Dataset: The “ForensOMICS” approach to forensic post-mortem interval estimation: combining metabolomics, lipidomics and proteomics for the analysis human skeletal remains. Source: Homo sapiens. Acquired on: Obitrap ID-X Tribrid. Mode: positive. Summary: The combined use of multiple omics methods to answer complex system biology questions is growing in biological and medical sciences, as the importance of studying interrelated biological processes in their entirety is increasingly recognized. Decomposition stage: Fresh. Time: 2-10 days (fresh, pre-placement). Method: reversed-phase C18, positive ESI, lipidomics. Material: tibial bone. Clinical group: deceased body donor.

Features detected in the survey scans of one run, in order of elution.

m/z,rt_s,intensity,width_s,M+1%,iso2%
561.3981,230,3.5e5,12,-,-
830.6343,230,3.5e5,6,40,-
605.4245,230,3.4e5,13,-,-
1014.7796,230,3.3e5,6,-,-
998.7856,230,3.1e5,8,60,-
612.4336,230,3.1e5,6,-,-
463.4036,230,2.9e5,6,-,-
1033.7121,230,2.9e5,4,-,-
590.4546,230,2.7e5,6,-,-
999.7102,230,2.7e5,10,66,-
1012.7648,230,2.7e5,11,-,-
1003.7427,230,7.4e5,5,-,-
975.7145,230,2.9e5,6,-,-
1001.7269,230,2.9e5,9,78,-
815.5647,230,2.7e5,5,-,-
473.3459,231,5.0e5,5,-,-
487.3616,231,7.8e5,5,-,-
551.3928,231,5.5e5,7,34,-
429.3196,231,4.9e5,5,-,-
455.3721,231,4.2e5,5,39,-
457.3149,231,3.1e5,5,-,-
367.3372,232,8.2e5,8,35,-
845.6114,232,6.3e5,5,56,-
819.5956,232,6.0e5,7,-,-
664.5159,232,5.0e5,8,37,-
670.4746,232,4.8e5,5,-,-
1004.7478,232,4.6e5,5,-,-
450.4164,232,4.1e5,10,-,-
687.4814,232,3.4e5,9,-,-
994.7533,232,3.2e5,16,-,-
1017.7213,232,3.1e5,5,-,-
642.5306,232,3.0e5,8,-,-
815.6427,232,2.9e5,8,-,-
794.5330,232,2.8e5,6,-,-
619.4399,234,4.7e5,8,-,-
684.5632,234,1.2e6,5,38,-
796.6156,234,5.8e5,6,43,-
433.3898,234,4.8e5,9,-,-
772.5492,234,4.1e5,9,71,-
823.6565,234,4.0e5,2,54,-
463.3796,234,3.7e5,6,-,-
401.3426,234,2.8e5,4,-,-
842.6698,234,2.8e5,9,64,-
408.2808,235,4.0e5,5,-,-
410.2777,235,2.7e5,5,-,-
692.5469,235,7.3e5,7,49,-
453.3387,237,3.4e5,6,45,65
696.5780,237,1.5e6,5,39,12
868.6866,237,4.9e5,5,50,-
754.6198,237,4.7e5,5,34,-
656.5099,237,4.3e5,10,49,-
838.6400,237,4.2e5,10,-,-
670.5622,237,3.8e5,5,43,-
473.3190,237,3.8e5,5,-,-
508.4370,237,3.4e5,5,-,-
597.7524,237,3.2e5,5,-,-
866.6715,237,3.2e5,9,-,-
405.3013,237,2.9e5,2,-,-
804.5679,237,2.9e5,3,-,-
710.5573,240,1.2e6,11,45,-
518.3766,240,1.1e6,5,-,-
519.3789,240,7.0e5,8,-,-
685.5442,240,4.4e5,9,-,-
682.5266,240,3.5e5,15,-,-
422.3851,240,9.8e5,15,-,-
535.3748,240,9.7e5,5,-,-
814.5768,240,6.1e5,11,-,-
464.4320,240,5.3e5,5,25,-
430.4264,240,4.1e5,5,29,-
450.3590,240,3.6e5,8,-,-
702.5013,240,3.4e5,5,-,-
490.3178,240,2.7e5,5,-,-
684.5406,242,1.1e6,10,-,-
508.4580,242,9.8e5,9,39,-
489.3139,242,8.9e5,5,-,-
441.3561,242,6.2e5,5,-,-
505.8919,242,5.8e5,5,-,-
524.3753,242,5.0e5,2,-,-
419.3741,242,4.2e5,2,-,-
568.7352,242,4.2e5,8,-,-
539.3846,242,4.0e5,4,-,-
688.4853,242,3.3e5,2,-,-
656.4540,242,3.1e5,2,-,-
965.7158,242,2.9e5,10,-,-
752.5888,244,8.0e5,6,48,-
800.5623,244,3.2e5,29,-,-
536.4890,244,2.8e5,6,-,-
408.3695,247,8.3e5,15,22,-
364.3429,247,5.7e5,10,-,-
463.3794,247,4.9e5,6,-,-
508.4368,247,4.4e5,5,-,-
668.9837,247,3.2e5,2,-,-
637.1154,247,2.9e5,3,-,-
480.4267,247,2.9e5,6,-,-
541.4161,247,2.8e5,9,-,-
504.3617,247,4.8e5,5,28,-
596.5101,248,1.0e6,6,32,-
647.5127,250,3.8e5,7,64,-
566.4995,253,4.7e5,11,38,-
676.5514,253,3.0e5,11,52,-
554.4630,254,5.8e5,3,-,-
776.2328,255,1.0e6,6,71,60
642.5301,255,4.1e5,18,-,-
804.2640,256,6.5e5,5,68,63
552.4841,257,6.6e5,6,38,-
673.5292,257,5.8e5,8,-,-
674.5337,257,4.3e5,6,34,-
596.2235,257,3.4e5,6,-,-
708.5627,260,5.4e5,6,51,-
624.5418,260,3.4e5,7,-,-
801.5531,260,4.1e5,6,52,-
495.3514,262,5.8e5,8,38,-
510.4373,264,8.7e5,6,-,-
640.5150,264,6.2e5,12,45,-
554.4632,264,5.5e5,8,36,-
493.4093,264,3.7e5,12,-,-
541.4219,264,3.4e5,3,-,-
539.7194,264,2.9e5,5,-,-
636.7810,266,3.3e5,12,-,-
844.5869,266,3.0e5,10,-,-
668.5464,267,1.4e6,19,44,-
447.3479,267,1.1e6,19,30,-
378.3591,267,1.1e6,13,-,-
466.4112,267,9.3e5,13,34,-
508.4580,267,8.0e5,5,28,-
670.5611,267,7.4e5,12,45,-
470.4213,267,6.4e5,5,32,-
859.6054,267,5.6e5,13,62,-
607.0958,267,5.2e5,6,24,-
421.3534,267,4.5e5,2,-,-
442.3901,267,4.1e5,5,-,-
436.3644,267,3.7e5,16,-,-
480.3905,267,3.7e5,12,31,-
436.4006,267,3.6e5,5,-,-
866.0982,267,3.3e5,6,-,-
653.5553,267,3.1e5,8,-,-
514.3767,267,3.0e5,3,-,-
607.7644,267,2.9e5,32,-,-
423.3886,267,2.8e5,13,-,-
629.5033,267,2.7e5,13,-,-
598.4895,268,3.4e5,7,-,-
492.4059,270,9.7e5,17,-,-
589.4833,270,2.9e5,11,44,-
697.5811,271,5.9e5,19,-,-
666.5312,274,1.7e6,13,43,-
696.5771,275,1.3e6,18,-,-
664.5370,275,2.9e5,6,34,-
464.4320,275,3.5e5,5,-,-
674.5041,277,3.9e5,16,-,-
1153.7206,280,5.3e5,6,51,-
403.3794,280,3.0e5,11,-,-
661.5283,281,5.0e5,7,40,-
719.5704,285,1.2e6,9,-,-
756.6355,285,1.1e6,2,41,-
673.4984,285,9.2e5,5,-,-
652.5511,285,8.9e5,4,-,-
840.6545,285,8.2e5,9,62,-
733.5571,285,6.9e5,9,54,48
1168.8509,285,5.6e5,5,65,-
949.7223,285,4.6e5,5,-,-
624.5201,285,4.5e5,8,43,-
1004.7734,285,4.4e5,3,40,-
630.4787,285,4.2e5,5,-,-
1184.8458,285,4.1e5,2,46,-
1003.7614,285,4.0e5,2,-,-
1096.7936,285,3.8e5,9,62,-
478.3901,285,3.7e5,12,-,-
1002.7591,285,3.2e5,5,-,-
730.6184,285,3.1e5,4,-,-
965.7131,285,3.0e5,13,-,-
852.6552,285,3.0e5,12,-,-
822.6460,285,2.9e5,12,-,-
979.7636,285,2.8e5,9,-,-
988.7783,285,2.8e5,3,-,-
721.5790,285,2.8e5,4,-,-
975.7298,285,2.7e5,7,-,-
629.4736,286,6.3e5,9,-,-
474.4315,286,2.9e5,7,-,-
720.5751,286,5.2e5,10,-,-
741.5526,286,4.7e5,3,47,-
976.7438,286,3.8e5,9,64,-
445.3687,286,3.2e5,7,-,-
812.6243,287,7.0e5,8,-,-
836.6251,287,5.7e5,7,-,-
995.7590,287,5.2e5,9,-,-
728.6028,287,5.1e5,6,41,-
817.5800,287,4.4e5,8,-,-
827.6637,287,4.0e5,7,63,-
815.5659,287,3.6e5,6,-,-
849.6442,287,3.4e5,5,86,-
974.7289,287,3.0e5,8,-,-
810.6090,289,4.6e5,8,61,-
605.4778,289,4.5e5,6,38,-
619.4400,289,4.5e5,9,-,-
663.4644,289,4.0e5,6,-,-
707.4927,289,3.3e5,6,-,-
649.4508,289,3.0e5,5,-,-
650.5363,289,1.6e6,10,47,-
615.4964,289,1.4e6,9,46,-
653.4762,289,1.1e6,5,42,-
631.4937,289,9.5e5,7,46,-
838.6399,289,8.8e5,9,54,-
994.7553,289,8.8e5,9,-,-
487.3617,289,7.5e5,6,-,-
443.3359,289,7.4e5,7,29,-
531.3875,289,6.8e5,3,-,-
843.5902,289,6.1e5,9,56,-
575.4136,289,5.4e5,7,-,-
613.4830,289,4.7e5,6,-,-
517.3720,289,4.6e5,3,-,-
473.3459,289,4.3e5,7,-,-
717.5554,289,4.2e5,6,59,-
996.7681,289,4.1e5,9,-,-
561.3981,289,3.9e5,8,-,-
429.3196,289,3.8e5,6,-,-
399.3092,289,3.7e5,3,-,-
1052.7668,289,3.6e5,15,-,-
627.4606,289,3.4e5,7,-,-
605.4243,289,2.8e5,7,-,-
813.6274,289,2.7e5,8,-,-
978.7593,290,4.0e5,12,-,-
841.5795,290,3.4e5,8,71,-
670.5613,291,2.9e5,12,35,-
1022.7863,292,1.1e6,3,65,27
866.6712,292,7.2e5,7,82,-
864.6562,292,6.0e5,8,77,-
999.7114,292,3.9e5,9,52,-
898.6970,292,3.7e5,8,-,-
818.5833,292,3.3e5,4,-,-
691.5384,292,3.1e5,6,-,-
1020.7703,292,3.0e5,6,-,-
1006.7912,292,2.9e5,7,56,78
796.6300,292,2.8e5,5,-,-
980.7739,292,2.8e5,12,74,-
520.4369,292,4.1e5,6,39,-
486.3642,295,2.8e5,8,-,-
463.3794,297,1.1e6,7,-,-
510.4390,297,8.8e5,5,-,-
485.3606,297,7.2e5,8,-,-
902.1274,297,4.5e5,2,-,-
453.3991,297,2.9e5,2,-,-
717.5557,301,4.9e5,7,-,-
519.3779,301,4.3e5,2,-,-
792.5638,304,9.9e5,6,-,-
776.5748,304,8.8e5,6,43,-
901.6258,304,8.2e5,2,77,-
554.4634,304,7.1e5,5,-,-
631.4937,304,5.8e5,7,61,-
879.6122,304,5.8e5,4,-,-
653.4758,304,5.0e5,7,-,-
866.0989,304,4.5e5,5,-,-
793.0655,304,3.9e5,2,-,-
598.4901,304,3.7e5,6,-,-
887.6107,304,3.4e5,7,103,-
702.5013,304,3.4e5,4,-,-
923.6383,304,3.2e5,6,-,-
712.5731,304,3.1e5,8,-,-
648.5211,304,3.1e5,7,-,-
804.6054,304,3.0e5,2,-,-
837.0917,304,2.8e5,3,-,-
1007.7950,304,2.8e5,2,-,-
980.7743,309,3.5e5,5,-,-
563.7381,309,3.3e5,8,-,-
491.8774,311,4.0e5,2,-,-
850.2513,314,9.8e5,6,68,58
879.2828,314,5.4e5,3,80,44
878.2825,314,5.4e5,5,-,-
697.5266,317,9.0e5,6,43,12
670.2430,317,3.9e5,6,51,-
446.4217,317,2.8e5,5,-,-
642.5310,321,1.2e6,11,37,-
507.4051,321,3.3e5,6,27,-
647.4865,322,9.0e5,8,43,10
444.4058,323,5.5e5,6,36,-
472.4370,324,1.4e6,5,26,-
427.3791,324,4.7e5,8,35,-
850.6753,324,4.5e5,6,52,-
723.5421,325,5.9e5,6,42,-
524.7098,325,4.8e5,3,63,-
656.7882,325,2.7e5,6,-,-
901.6254,326,6.0e5,3,-,-
823.6487,326,3.5e5,15,-,-
585.4773,326,3.4e5,2,-,-
1006.7902,326,3.0e5,28,-,-
533.4208,327,6.0e5,8,35,-
848.6610,327,5.9e5,13,62,-
740.5023,327,3.2e5,3,-,-
583.4107,330,5.0e5,3,-,-
604.5055,330,3.1e5,7,41,-
591.4988,330,9.5e5,8,36,-
631.4912,330,6.8e5,9,43,-
429.3737,331,5.8e5,5,32,-
453.3350,335,8.9e5,6,33,-
504.4424,335,8.4e5,6,37,-
493.3898,335,3.4e5,7,-,-
607.4939,340,4.4e5,10,-,-
1083.7915,341,8.4e5,3,62,-
604.4980,341,7.9e5,6,53,-
619.5090,341,7.1e5,5,28,-
1106.8665,341,6.9e5,4,78,38
534.4099,341,5.0e5,5,-,-
519.3779,341,4.8e5,7,-,-
590.4830,341,4.7e5,6,-,-
575.4459,341,4.4e5,7,-,-
569.3644,341,4.4e5,5,-,-
1061.8082,341,4.1e5,3,100,-
447.3843,341,4.0e5,3,-,-
677.5596,342,1.5e6,7,-,-
578.4139,343,5.6e5,20,-,-
539.3848,343,5.0e5,17,-,-
598.0864,343,3.2e5,18,-,-
592.4613,345,1.6e6,5,23,-
633.5096,345,1.5e6,6,35,-
378.3590,345,1.2e6,29,-,-
510.4373,345,1.1e6,12,41,-
364.3430,345,8.5e5,10,-,-
548.7286,345,8.3e5,53,-,-
564.4300,345,7.6e5,6,-,-
607.0953,345,7.0e5,4,-,-
583.0761,345,5.4e5,2,-,-
665.7975,345,5.2e5,3,-,-
650.5364,345,4.7e5,7,48,-
510.4010,345,4.7e5,10,-,-
480.4270,345,4.5e5,17,-,-
717.5215,345,4.5e5,17,-,-
453.3991,345,4.1e5,6,-,-
867.6749,345,4.0e5,8,-,-
690.9972,345,3.9e5,9,-,-
642.1125,345,3.9e5,3,-,-
423.3886,345,3.5e5,21,-,-
888.1119,345,3.5e5,9,-,-
572.4634,345,3.4e5,6,-,-
627.1024,345,3.2e5,5,79,-
392.3748,345,3.0e5,46,-,-
910.1251,345,3.0e5,6,-,-
568.4427,345,3.0e5,9,-,-
569.3853,345,2.7e5,6,-,-
655.4918,346,1.2e6,6,64,-
419.3532,346,6.7e5,5,-,-
513.8896,346,5.6e5,19,-,-
563.7381,346,4.4e5,10,-,-
597.7518,346,4.3e5,11,-,-
839.6429,346,2.8e5,12,-,-
491.3750,346,7.9e5,24,65,-
878.6407,346,5.4e5,17,-,-
524.3753,346,5.1e5,5,-,-
840.6538,346,4.1e5,19,-,-
508.4736,346,3.5e5,3,-,-
812.6245,346,2.8e5,14,-,-
621.7708,347,5.5e5,12,-,-
689.5252,347,4.6e5,21,-,-
866.6714,347,4.0e5,20,-,-
585.4773,347,4.0e5,18,-,-
502.4630,347,3.8e5,6,-,-
642.5160,347,3.5e5,5,-,-
877.6641,347,3.2e5,20,-,-
1097.7969,347,2.8e5,6,-,-
505.3908,349,1.6e6,18,-,-
513.3878,349,1.4e6,14,14,-
535.9027,349,8.9e5,43,-,-
622.1055,349,6.5e5,34,-,-
524.4164,349,4.3e5,10,-,-
572.9342,349,3.6e5,6,-,-
510.0340,349,3.5e5,8,50,-
757.0363,349,3.2e5,15,-,-
779.0496,349,2.9e5,8,-,-
379.3625,349,2.7e5,38,-,-
721.5852,349,4.2e5,6,-,-
534.0531,350,6.8e5,20,-,-
524.7095,351,3.8e5,22,-,-
547.5202,351,1.4e6,4,35,-
901.6257,351,9.0e5,4,-,-
578.0792,351,8.9e5,50,-,-
568.7354,351,6.3e5,7,-,-
838.6396,351,6.2e5,16,-,-
865.5964,351,5.9e5,6,-,-
793.0648,351,5.6e5,5,-,-
652.6357,351,5.4e5,6,-,-
622.4404,351,5.1e5,4,-,-
593.0891,351,4.6e5,20,-,-
630.4780,351,4.3e5,10,-,-
713.0104,351,3.6e5,9,-,-
536.4042,351,3.4e5,8,-,-
804.5669,351,3.4e5,3,-,-
492.3644,351,3.2e5,21,-,-
642.4453,351,3.1e5,15,-,-
568.4789,351,3.0e5,28,-,-
722.5903,351,3.0e5,6,-,-
711.5418,352,6.6e5,6,49,-
448.3385,353,3.5e5,23,62,-
835.5860,355,1.6e6,6,105,-
756.0334,355,1.6e6,17,-,-
701.5599,355,1.6e6,6,30,-
653.5551,355,1.4e6,8,-,-
858.1010,355,1.1e6,12,21,-
822.6454,355,1.1e6,13,-,-
992.7441,355,1.1e6,7,-,-
860.6656,355,1.0e6,7,-,-
408.3695,355,9.9e5,61,-,-
904.6926,355,9.8e5,24,-,-
